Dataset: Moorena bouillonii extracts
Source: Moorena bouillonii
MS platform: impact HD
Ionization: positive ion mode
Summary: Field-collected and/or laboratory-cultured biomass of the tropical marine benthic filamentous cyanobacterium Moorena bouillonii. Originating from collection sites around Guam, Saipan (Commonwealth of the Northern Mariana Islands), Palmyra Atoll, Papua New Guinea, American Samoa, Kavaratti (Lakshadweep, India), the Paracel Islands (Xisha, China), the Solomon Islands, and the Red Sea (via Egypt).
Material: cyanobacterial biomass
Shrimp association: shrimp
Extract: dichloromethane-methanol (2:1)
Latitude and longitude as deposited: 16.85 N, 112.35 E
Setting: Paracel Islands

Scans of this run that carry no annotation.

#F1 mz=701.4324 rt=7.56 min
'355.0637': 5
'643.5208': 6
'698.5692': 5
'699.4182': 12
'699.5093': 14
'699.5931': 7
'701.4323': 999

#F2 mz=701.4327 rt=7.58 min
'355.0618': 7
'561.4477': 7
'669.4073': 7
'698.5706': 6
'699.4197': 8
'699.5230': 7
'701.4326': 999

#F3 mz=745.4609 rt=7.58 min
'432.2411': 18
'434.2393': 14
'693.4574': 11
'701.4349': 29
'702.4255': 16
'708.4566': 10
'710.4553': 6
'713.4312': 12
'742.4601': 69
'743.4644': 52
'745.4602': 999

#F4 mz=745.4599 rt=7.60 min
'432.2374': 20
'434.2372': 13
'693.4640': 7
'701.4332': 38
'702.4154': 20
'703.4238': 8
'708.4460': 13
'710.4453': 10
'711.4435': 5
'713.4353': 19
'714.4233': 8
'742.4607': 84
'743.4626': 44
'743.5983': 6
'745.4603': 999

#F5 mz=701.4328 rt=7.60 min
'299.0506': 6
'355.0635': 10
'398.2767': 8
'400.2877': 8
'535.2982': 5
'561.4479': 5
'591.3547': 5
'643.4866': 7
'669.4009': 7
'698.5925': 10
'698.6862': 6
'699.4173': 15
'699.5067': 10
'701.4324': 999

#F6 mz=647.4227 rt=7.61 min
'80.9151': 27
'133.0748': 23
'367.1025': 23
'400.2842': 24
'403.2006': 26
'423.1681': 98
'424.1671': 32
'479.2299': 456
'480.2350': 112
'535.2943': 720
'536.2985': 285
'537.3077': 41
'587.4750': 28
'591.3591': 754
'592.3655': 341
'593.3651': 44
'644.4015': 31
'644.4875': 41
'644.5284': 40
'645.3978': 37
'645.5051': 98
'647.4221': 999

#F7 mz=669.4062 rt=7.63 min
'667.3939': 9
'667.5239': 11
'669.4060': 999

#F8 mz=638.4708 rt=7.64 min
'93.0391': 37
'107.0568': 52
'135.0921': 999
'136.0974': 76
'137.1101': 54
'226.0598': 44
'233.1055': 35
'283.2523': 37
'347.1632': 44
'353.1682': 37
'481.2856': 147
'507.4136': 33
'537.3449': 449
'538.3487': 128
'539.3631': 62
'559.2890': 32
'561.2805': 37
'593.4093': 627
'594.4144': 222
'595.4200': 46
'635.4146': 99
'635.5266': 53
'636.4129': 78

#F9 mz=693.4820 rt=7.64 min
'101.0420': 58
'400.2766': 58
'423.1665': 71
'479.2315': 252
'480.2350': 92
'491.2312': 63
'535.2953': 548
'536.2973': 230
'547.2955': 42
'591.3592': 755
'592.3672': 209
'593.3623': 66
'603.3624': 38
'647.4229': 999
'648.4274': 478
'649.4294': 98
'659.4190': 70
'690.5222': 33
'690.6162': 248
'691.4545': 41
'691.5122': 38
'691.6158': 120

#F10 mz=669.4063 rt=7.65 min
'667.5217': 8
'669.4059': 999

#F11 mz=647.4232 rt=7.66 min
'367.1074': 46
'423.1671': 217
'424.1732': 53
'479.2312': 610
'480.2381': 199
'481.2426': 36
'535.2958': 893
'536.2969': 345
'537.2991': 51
'587.4617': 35
'591.3586': 909
'592.3611': 388
'593.3628': 77
'644.4939': 54
'645.5101': 53
'647.4234': 999

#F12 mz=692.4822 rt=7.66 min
'423.1646': 46
'479.2318': 209
'480.2351': 90
'535.2943': 500
'536.2986': 172
'537.2999': 44
'591.3580': 563
'592.3611': 302
'593.3658': 46
'647.4229': 999
'648.4266': 420
'649.4274': 121
'688.6141': 38
'689.6234': 225
'690.6174': 246

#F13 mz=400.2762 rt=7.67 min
'197.0618': 35
'364.3118': 37
'398.2621': 45
'398.3330': 77
'400.2762': 999

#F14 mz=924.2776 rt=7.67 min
'149.0206': 41
'167.0336': 81
'223.0470': 223
'224.0499': 59
'225.0273': 86
'239.0819': 40
'240.0846': 38
'266.9827': 52
'281.0359': 91
'284.9984': 151
'286.0035': 52
'297.0678': 100
'299.0499': 380
'300.0500': 88
'301.0446': 36
'341.0039': 79
'355.0617': 999
'356.0632': 400
'357.0587': 235
'359.0197': 348
'360.0221': 148
'361.0176': 58
'371.0927': 435
'372.0941': 185
'373.0833': 124
'374.0785': 41
'415.0303': 50
'429.0835': 305
'430.0806': 155
'431.0799': 72
'432.0867': 35
'445.1132': 198
'446.1139': 59
'503.1015': 38
'587.4604': 95
'588.4641': 55

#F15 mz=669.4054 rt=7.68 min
'667.5221': 6
'669.4058': 999

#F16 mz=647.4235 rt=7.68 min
'347.1288': 38
'367.1020': 57
'423.1684': 296
'424.1674': 68
'479.2307': 719
'480.2359': 196
'481.2364': 33
'535.2960': 960
'536.2977': 361
'537.3022': 60
'591.3596': 999
'592.3621': 409
'593.3654': 76
'645.5001': 42
'647.4244': 907

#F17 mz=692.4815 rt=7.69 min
'423.1642': 55
'479.2303': 245
'480.2412': 42
'535.2949': 554
'536.2981': 207
'591.3593': 612
'592.3627': 287
'593.3688': 54
'647.4222': 999
'648.4262': 483
'649.4280': 131
'689.6208': 185
'690.5420': 34
'690.6186': 203

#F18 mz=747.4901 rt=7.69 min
'101.0416': 999
'102.0992': 54
'479.2275': 34
'519.4052': 30
'587.4704': 31
'591.3582': 44
'625.6644': 44
'647.4321': 38
'744.7431': 64
'744.7963': 36
'745.4675': 46
'745.5574': 219
'745.7399': 63

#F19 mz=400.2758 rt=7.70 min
'251.1123': 32
'364.3096': 35
'398.2727': 49
'398.3424': 32
'400.2751': 999

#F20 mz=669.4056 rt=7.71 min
'669.4052': 999

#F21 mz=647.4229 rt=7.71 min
'367.1016': 40
'423.1670': 220
'424.1680': 71
'479.2310': 621
'480.2339': 205
'535.2951': 999
'536.2987': 324
'537.3039': 80
'591.3586': 887
'592.3625': 403
'593.3659': 90
'647.4220': 984

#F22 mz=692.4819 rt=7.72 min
'423.1704': 46
'479.2307': 268
'480.2336': 89
'535.2944': 507
'536.2979': 173
'537.2986': 33
'591.3579': 662
'592.3620': 300
'593.3684': 58
'647.4222': 999
'648.4262': 497
'649.4312': 115
'689.6225': 93
'690.6199': 106

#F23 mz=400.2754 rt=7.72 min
'398.2617': 34
'400.2747': 999

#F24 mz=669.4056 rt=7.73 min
'669.4054': 999

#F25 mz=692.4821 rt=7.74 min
'423.1653': 83
'479.2290': 288
'480.2348': 97
'535.2956': 600
'536.2991': 239
'537.3034': 51
'591.3589': 644
'592.3623': 317
'593.3651': 79
'647.4234': 999
'648.4262': 564
'649.4283': 117
'689.6183': 84
'690.6205': 97

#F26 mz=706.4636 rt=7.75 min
'479.2319': 91
'535.2940': 114
'536.2995': 48
'591.3587': 121
'592.3605': 49
'647.4233': 162
'648.4268': 63
'669.4061': 999
'670.4077': 272

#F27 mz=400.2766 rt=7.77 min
'159.0921': 33
'398.2687': 51
'398.3364': 32
'400.2764': 999

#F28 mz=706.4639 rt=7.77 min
'479.2325': 81
'480.2334': 32
'535.2947': 129
'536.3001': 44
'591.3600': 135
'592.3621': 53
'647.4223': 165
'648.4274': 67
'669.4058': 999
'670.4108': 312

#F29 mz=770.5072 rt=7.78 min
'105.0407': 150
'122.0697': 64
'123.0666': 43
'124.0610': 999
'125.0589': 132
'535.2949': 214
'536.2985': 56
'537.3111': 32
'591.3549': 205
'592.3619': 95
'593.3614': 61
'647.4244': 401
'648.4286': 174
'649.4394': 48
'767.4551': 33
'767.5657': 36
'768.6915': 32

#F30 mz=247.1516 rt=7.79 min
'107.0312': 108
'124.0608': 999
'125.0621': 49
'148.0639': 201
'149.0657': 35
'165.0907': 154

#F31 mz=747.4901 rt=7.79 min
'98.0417': 35
'101.0423': 999
'102.0437': 58
'102.0990': 43
'535.2968': 43
'647.4252': 75
'744.7502': 46
'745.5581': 198
'745.7468': 31

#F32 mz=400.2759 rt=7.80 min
'195.0805': 42
'382.3407': 27
'398.2695': 56
'398.3435': 28
'400.2756': 999

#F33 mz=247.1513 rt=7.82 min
'83.0299': 36
'107.0316': 108
'124.0608': 999
'125.0614': 49
'148.0639': 206
'165.0925': 65

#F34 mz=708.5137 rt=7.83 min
'439.1986': 170
'440.2071': 33
'481.2507': 36
'495.2622': 977
'496.2665': 263
'537.3089': 30
'551.3268': 949
'552.3299': 452
'553.3325': 69
'607.3900': 999
'608.3953': 429
'609.4030': 49
'663.4538': 688
'664.4572': 393
'665.4615': 91
'669.4056': 158
'670.4084': 79
'671.4200': 205
'672.4235': 57
'708.5182': 33

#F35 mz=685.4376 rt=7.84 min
'685.4371': 999

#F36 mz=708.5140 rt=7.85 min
'439.2000': 183
'440.2035': 50
'495.2632': 938
'496.2655': 284
'497.2665': 47
'551.3278': 999
'552.3298': 398
'553.3350': 64
'607.3913': 936
'608.3937': 440
'609.3990': 83
'663.4540': 684
'664.4591': 382
'665.4612': 83
'671.4238': 59

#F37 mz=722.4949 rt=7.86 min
'439.1968': 38
'495.2623': 206
'496.2660': 63
'551.3271': 236
'552.3298': 92
'607.3908': 195
'608.3946': 75
'663.4545': 130
'664.4578': 67
'685.4371': 999
'686.4402': 316

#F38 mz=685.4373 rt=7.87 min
'685.4372': 999

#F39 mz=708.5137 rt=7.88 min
'439.1978': 160
'440.2017': 39
'495.2627': 821
'496.2658': 280
'497.2686': 32
'551.3264': 999
'552.3303': 371
'553.3334': 52
'607.3897': 901
'608.3940': 378
'609.3980': 84
'663.4545': 612
'664.4581': 353
'665.4613': 67

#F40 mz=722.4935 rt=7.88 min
'439.1979': 54
'495.2629': 306
'496.2665': 97
'551.3270': 321
'552.3305': 120
'607.3906': 287
'608.3941': 122
'663.4537': 208
'664.4581': 98
'685.4371': 999
'686.4412': 292
